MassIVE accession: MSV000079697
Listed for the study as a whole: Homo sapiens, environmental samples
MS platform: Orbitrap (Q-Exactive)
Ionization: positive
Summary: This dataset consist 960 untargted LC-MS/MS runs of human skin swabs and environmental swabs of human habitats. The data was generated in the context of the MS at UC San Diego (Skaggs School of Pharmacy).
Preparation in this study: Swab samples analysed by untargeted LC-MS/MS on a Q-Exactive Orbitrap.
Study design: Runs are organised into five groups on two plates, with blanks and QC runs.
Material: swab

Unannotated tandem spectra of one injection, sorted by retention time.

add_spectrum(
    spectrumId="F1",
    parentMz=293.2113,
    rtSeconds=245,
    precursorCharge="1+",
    peakList=[(151.1115, 100), (95.0859, 83), (209.1171, 82), (95.0496, 78), (93.0703, 78), (107.0858, 75), (81.0704, 72), (133.1011, 67), (163.1115, 62), (109.1014, 60), (277.2204, 60), (127.1118, 58), (277.1846, 56), (99.0808, 54)]
)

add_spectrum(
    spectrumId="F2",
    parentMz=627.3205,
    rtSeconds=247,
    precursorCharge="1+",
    peakList=[(627.3194, 100), (107.0858, 3), (99.0443, 2), (125.0961, 2), (105.0702, 2), (167.0701, 2), (89.0602, 2), (93.0704, 2), (149.0960, 2), (95.0862, 2), (109.0652, 2), (95.0496, 1), (123.0821, 1), (83.0505, 1)]
)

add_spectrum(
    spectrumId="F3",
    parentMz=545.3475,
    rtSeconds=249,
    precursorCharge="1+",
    peakList=[(545.3462, 100), (429.2636, 14), (107.0858, 14), (99.0445, 13), (125.0963, 12), (95.0859, 11), (83.0497, 10), (81.0713, 9), (93.0703, 9), (123.0806, 9), (95.0495, 9), (109.0663, 9), (345.2053, 9), (133.1012, 7)]
)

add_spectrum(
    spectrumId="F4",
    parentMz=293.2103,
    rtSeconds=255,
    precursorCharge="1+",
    peakList=[(93.0703, 100), (95.0859, 98), (275.2050, 95), (107.0858, 91), (81.0704, 79), (119.0857, 76), (123.0806, 70), (151.1116, 69), (121.1014, 67), (109.1014, 64), (133.1012, 61), (105.0703, 59), (147.1168, 59), (125.0977, 59)]
)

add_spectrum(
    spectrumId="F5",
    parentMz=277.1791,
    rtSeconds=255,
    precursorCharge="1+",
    peakList=[(107.0858, 100), (105.0702, 84), (133.1011, 81), (95.0860, 81), (93.0703, 77), (81.0704, 70), (121.1013, 70), (91.0547, 68), (233.1328, 67), (109.1014, 59), (119.0856, 58), (259.1691, 56), (135.1168, 54), (147.1168, 46)]
)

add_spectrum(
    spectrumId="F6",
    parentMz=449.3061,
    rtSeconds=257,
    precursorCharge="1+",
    peakList=[(107.0859, 100), (133.1012, 95), (393.0853, 83), (105.0703, 79), (147.1167, 77), (95.0859, 76), (119.0857, 75), (83.0496, 72), (109.1014, 72), (81.0705, 71), (93.0713, 71), (145.1031, 69), (149.0962, 69), (337.0229, 68)]
)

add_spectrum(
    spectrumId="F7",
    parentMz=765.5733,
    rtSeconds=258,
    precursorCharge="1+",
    peakList=[(240.2318, 100), (241.2351, 17), (343.2950, 11), (344.2982, 3), (183.1741, 1)]
)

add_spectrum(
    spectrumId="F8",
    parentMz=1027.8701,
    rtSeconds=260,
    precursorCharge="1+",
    peakList=[(240.2316, 100), (343.2948, 24), (241.2348, 15), (344.2979, 5)]
)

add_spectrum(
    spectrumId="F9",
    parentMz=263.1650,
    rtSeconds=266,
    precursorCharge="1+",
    peakList=[(107.0859, 100), (159.1168, 95), (119.0857, 91), (93.0703, 91), (145.1011, 91), (105.0702, 90), (81.0705, 84), (95.0859, 82), (109.1015, 74), (133.1012, 71), (185.1352, 70), (205.1221, 67), (123.0806, 65), (149.0959, 65)]
)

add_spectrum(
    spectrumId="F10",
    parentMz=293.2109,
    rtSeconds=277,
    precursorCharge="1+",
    peakList=[(275.2000, 100), (95.0859, 95), (107.0858, 89), (81.0704, 79), (93.0703, 78), (121.1013, 67), (149.0960, 65), (133.1012, 63), (95.0495, 61), (151.1116, 61), (119.0857, 60), (109.1015, 57), (277.2202, 56), (105.0702, 55)]
)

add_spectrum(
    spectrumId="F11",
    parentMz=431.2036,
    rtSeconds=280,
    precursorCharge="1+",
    peakList=[(298.2737, 100), (133.0648, 63), (299.2769, 24), (134.0681, 7), (107.0858, 5), (105.0701, 4), (95.0859, 4), (254.2474, 3), (111.0443, 3), (93.0703, 3), (81.0704, 3), (83.0496, 3), (119.0856, 3), (95.0495, 3)]
)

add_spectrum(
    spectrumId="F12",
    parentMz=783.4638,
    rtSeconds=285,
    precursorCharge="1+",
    peakList=[(537.2766, 100), (246.9792, 36), (538.2798, 30), (228.9688, 29), (383.1096, 18), (247.1214, 17), (555.2872, 15), (383.1482, 11), (401.1210, 10), (783.4751, 8), (539.2765, 7), (303.1469, 6), (229.1105, 6), (149.0123, 6)]
)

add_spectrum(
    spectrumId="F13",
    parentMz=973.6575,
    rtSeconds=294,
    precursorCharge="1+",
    peakList=[(268.2632, 100), (269.2665, 19), (371.3264, 11), (372.3300, 3), (270.2695, 1)]
)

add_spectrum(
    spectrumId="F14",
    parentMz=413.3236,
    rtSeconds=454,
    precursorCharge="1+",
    peakList=[(413.3231, 100), (90.9781, 3), (327.2331, 3), (301.1440, 1), (119.0867, 1), (373.2418, 1), (402.7625, 1), (351.9944, 1), (80.9491, 1), (191.1100, 1)]
)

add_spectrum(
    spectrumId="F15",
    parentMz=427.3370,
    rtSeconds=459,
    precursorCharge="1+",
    peakList=[(427.3394, 100), (85.0289, 7), (90.9780, 4), (324.3314, 4), (367.3420, 4), (159.1192, 4), (384.3701, 3), (385.3706, 3), (368.3416, 3), (81.0713, 1), (95.0869, 1), (145.1023, 1), (161.1339, 1), (85.0770, 1)]
)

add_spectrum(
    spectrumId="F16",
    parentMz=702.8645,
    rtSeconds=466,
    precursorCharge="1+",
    peakList=[(226.9512, 100), (158.9640, 47), (90.9771, 39), (362.9259, 19), (294.9383, 6), (430.9222, 6), (441.2253, 4), (227.9549, 3), (363.9357, 2), (216.9244, 1), (80.9488, 1)]
)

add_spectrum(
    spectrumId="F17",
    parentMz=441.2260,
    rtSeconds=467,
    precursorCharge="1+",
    peakList=[(441.2254, 100), (90.9771, 43), (142.9385, 18), (158.9641, 18), (238.9071, 7), (226.9517, 5), (260.8889, 5), (306.8950, 3), (89.0602, 3), (361.2758, 2), (151.0983, 2), (216.9024, 2), (164.9226, 2), (320.2999, 2)]
)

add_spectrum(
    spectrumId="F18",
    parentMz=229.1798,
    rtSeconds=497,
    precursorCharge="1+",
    peakList=[(84.9602, 100), (192.9107, 83), (210.9209, 58), (229.1794, 33), (174.9001, 25), (200.9184, 20), (151.0409, 20), (95.0868, 17), (220.9083, 16), (218.9320, 15), (102.9716, 14), (105.0349, 13), (81.0710, 10), (85.1023, 5)]
)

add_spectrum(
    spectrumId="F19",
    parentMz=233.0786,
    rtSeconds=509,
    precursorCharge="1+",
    peakList=[(233.0819, 100), (99.9884, 61), (84.9601, 56), (117.9978, 45), (113.9639, 42), (176.9405, 32), (193.9328, 26), (210.9531, 20), (206.9802, 16), (228.9637, 12), (158.9290, 11), (131.9758, 11), (222.9463, 10), (88.0228, 10)]
)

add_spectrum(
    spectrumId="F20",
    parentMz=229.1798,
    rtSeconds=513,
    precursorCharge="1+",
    peakList=[(192.9107, 100), (84.9602, 97), (210.9209, 78), (229.1834, 57), (151.0392, 48), (200.9183, 47), (218.9321, 37), (95.0870, 32), (105.0348, 29), (102.9721, 24), (81.0712, 22), (220.9088, 22), (174.9021, 20), (155.1449, 13)]
)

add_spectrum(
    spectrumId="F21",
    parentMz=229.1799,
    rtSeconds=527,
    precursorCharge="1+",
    peakList=[(84.9603, 100), (192.9105, 80), (210.9215, 79), (151.0385, 65), (200.9189, 64), (229.1838, 45), (85.1024, 30), (174.9018, 26), (81.0710, 25), (218.9305, 20), (95.0866, 15), (105.0344, 13), (164.9840, 10), (140.0537, 8)]
)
